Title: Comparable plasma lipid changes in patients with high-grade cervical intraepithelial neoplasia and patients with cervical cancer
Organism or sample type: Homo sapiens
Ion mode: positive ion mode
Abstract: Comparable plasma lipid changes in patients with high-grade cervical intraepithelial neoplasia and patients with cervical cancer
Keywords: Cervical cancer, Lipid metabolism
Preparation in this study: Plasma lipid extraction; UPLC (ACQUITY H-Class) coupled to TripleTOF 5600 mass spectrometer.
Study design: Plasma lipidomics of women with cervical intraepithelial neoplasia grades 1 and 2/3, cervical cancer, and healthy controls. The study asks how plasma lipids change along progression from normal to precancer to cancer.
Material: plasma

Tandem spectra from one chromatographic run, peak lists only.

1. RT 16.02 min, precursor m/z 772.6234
below 15%	772.260 772.468 772.684 772.759 772.826 773.069
15-50%	772.574 772.637 772.649 772.657 772.700
above 50% of base peak	772.594 772.606 772.617

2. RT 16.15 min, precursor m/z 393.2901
15-50%	59.062 59.067 149.017 149.026 151.028 281.166
above 50% of base peak	393.285

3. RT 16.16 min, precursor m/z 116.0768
below 15%	72.082
above 50% of base peak	74.099

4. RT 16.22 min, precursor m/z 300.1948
below 15%	59.064 132.990 133.081 177.116 241.909
15-50%	133.086 283.159 283.183 300.191
above 50% of base peak	283.174 300.198

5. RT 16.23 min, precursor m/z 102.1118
below 15%	72.079
15-50%	58.067 74.099
above 50% of base peak	60.047 60.085

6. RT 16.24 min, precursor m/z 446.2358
below 15%	59.064 59.072 405.223 430.087
above 50% of base peak	446.232 446.241

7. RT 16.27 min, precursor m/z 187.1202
below 15%	88.027
15-50%	104.987 105.031 127.956 169.961 187.117
above 50% of base peak	169.965 187.121

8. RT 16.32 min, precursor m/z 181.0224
15-50%	122.967 137.007 139.993 163.995
above 50% of base peak	122.970 122.979 139.998 181.021 181.025

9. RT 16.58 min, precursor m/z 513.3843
below 15%	513.361
15-50%	513.166 513.172 513.226 513.239 513.246 513.278 513.306 513.367 513.377 513.434
above 50% of base peak	513.386 513.393 513.402 513.412 513.418 513.425

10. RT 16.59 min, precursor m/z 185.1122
below 15%	81.041 84.081 84.085 142.966 142.983 143.118 143.959 166.977
above 50% of base peak	185.110 185.114

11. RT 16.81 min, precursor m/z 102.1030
below 15%	72.083
15-50%	58.068 74.099 74.101
above 50% of base peak	60.048 60.084

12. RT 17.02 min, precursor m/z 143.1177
below 15%	55.027 84.078 101.108
above 50% of base peak	143.118

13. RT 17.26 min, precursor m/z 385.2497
15-50%	59.062 59.069
above 50% of base peak	385.246 385.254

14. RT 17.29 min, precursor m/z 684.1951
below 15%	640.005
15-50%	684.189
above 50% of base peak	684.196 684.203

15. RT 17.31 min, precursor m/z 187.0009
below 15%	88.018
15-50%	88.024 104.991 127.956 145.092 145.095
above 50% of base peak	169.961 169.967 169.970 186.997

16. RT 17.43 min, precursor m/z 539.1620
15-50%	522.124
above 50% of base peak	539.162 539.169

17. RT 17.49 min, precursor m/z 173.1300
15-50%	90.977
above 50% of base peak	89.039 114.977 114.983 131.081 131.084 132.006 156.003

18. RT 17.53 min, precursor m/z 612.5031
below 15%	612.572 612.844 612.914
15-50%	612.148 612.159 612.351 612.474 612.481 612.491 612.505 612.512 612.523
above 50% of base peak	612.166 612.177 612.187 612.194

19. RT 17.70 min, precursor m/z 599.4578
below 15%	599.149
15-50%	599.228 599.318 599.446 599.477 599.508 599.941
above 50% of base peak	599.377 599.384 599.391 599.401 599.408 599.436 599.453 599.467 599.491

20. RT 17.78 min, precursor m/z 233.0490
15-50%	131.996 132.006 156.005 173.044 174.999
above 50% of base peak	173.027 173.031 173.040 233.048

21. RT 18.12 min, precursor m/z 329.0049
below 15%	98.984 174.984 250.987 250.996 251.011 253.010
15-50%	174.988 174.993 176.988 252.992 252.998
above 50% of base peak	329.003 329.008

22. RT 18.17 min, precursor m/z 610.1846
below 15%	88.116 221.085 231.931 281.050 355.060 398.844 415.035 424.845 427.846 465.355 485.926 486.860 489.051 608.292
above 50% of base peak	610.185

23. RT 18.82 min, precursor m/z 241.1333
15-50%	128.091 157.025 185.124 200.019 200.059
above 50% of base peak	180.974 185.134

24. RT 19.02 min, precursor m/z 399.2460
15-50%	299.164 354.903 354.935
above 50% of base peak	59.064 399.243

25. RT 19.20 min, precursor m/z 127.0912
15-50%	59.063 81.073 85.085 86.060 109.069
above 50% of base peak	69.034 85.038 85.042

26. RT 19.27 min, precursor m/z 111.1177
15-50%	54.895 55.060 70.005 70.065 82.994
above 50% of base peak	68.054 69.071 82.996 111.118

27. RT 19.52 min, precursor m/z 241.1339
above 50% of base peak	98.978 128.087 180.974 180.981 181.029 200.066 241.131

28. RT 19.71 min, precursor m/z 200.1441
below 15%	158.959 200.141
15-50%	98.971 98.974 159.002 159.029 159.038
above 50% of base peak	98.977 140.000 140.003 158.993
